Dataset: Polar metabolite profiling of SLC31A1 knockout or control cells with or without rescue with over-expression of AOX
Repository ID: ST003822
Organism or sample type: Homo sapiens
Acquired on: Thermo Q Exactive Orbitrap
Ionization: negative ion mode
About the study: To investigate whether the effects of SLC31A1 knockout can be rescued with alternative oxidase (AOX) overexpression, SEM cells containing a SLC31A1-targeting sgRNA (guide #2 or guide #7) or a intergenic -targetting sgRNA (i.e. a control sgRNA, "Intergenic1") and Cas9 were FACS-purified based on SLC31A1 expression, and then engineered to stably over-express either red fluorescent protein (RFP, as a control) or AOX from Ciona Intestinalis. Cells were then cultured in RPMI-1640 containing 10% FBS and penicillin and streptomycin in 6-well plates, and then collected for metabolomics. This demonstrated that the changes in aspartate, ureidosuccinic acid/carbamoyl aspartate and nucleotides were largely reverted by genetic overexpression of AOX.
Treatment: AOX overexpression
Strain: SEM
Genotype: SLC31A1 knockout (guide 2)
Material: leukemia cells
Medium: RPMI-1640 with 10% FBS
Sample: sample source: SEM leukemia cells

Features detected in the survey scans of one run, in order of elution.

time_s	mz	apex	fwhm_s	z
427	136.040	2.7e5	58	-
427	228.997	2.1e5	25	-
427	200.998	1.6e5	64	-
427	152.035	1.4e5	54	-
427	109.029	1.1e5	24	-
427	125.002	1.1e5	24	-
427	375.057	1.1e5	18	-
427	227.202	9.6e4	12	-
427	285.025	8.0e4	6	-
428	343.067	1.3e5	18	-
428	246.062	1.2e5	23	-
428	380.986	1.4e6	36	-
428	293.052	1.4e6	43	1
428	275.980	1.1e6	2	-
428	273.977	1.1e6	2	-
428	228.013	9.3e5	3	-
428	87.009	8.5e5	25	-
428	233.047	8.4e5	7	-
428	303.975	7.4e5	2	-
428	113.024	5.9e5	48	-
428	110.991	5.3e5	4	-
428	287.058	4.9e5	19	1
428	261.980	3.2e5	2	-
428	242.982	3.2e5	2	-
428	167.005	3.1e5	22	-
428	409.044	2.8e5	12	-
428	214.036	2.5e5	24	-
428	154.003	2.4e5	9	-
428	187.098	2.3e5	16	-
428	232.052	1.8e5	4	-
428	241.035	1.5e5	21	-
428	198.986	1.4e5	6	-
428	256.237	1.4e5	46	-
428	286.061	1.4e5	15	-
428	242.176	1.2e5	13	-
428	171.139	1.1e5	40	-
428	156.030	9.7e4	16	-
428	321.065	8.6e4	4	-
428	247.027	7.7e4	3	-
429	586.993	1.2e6	3	1
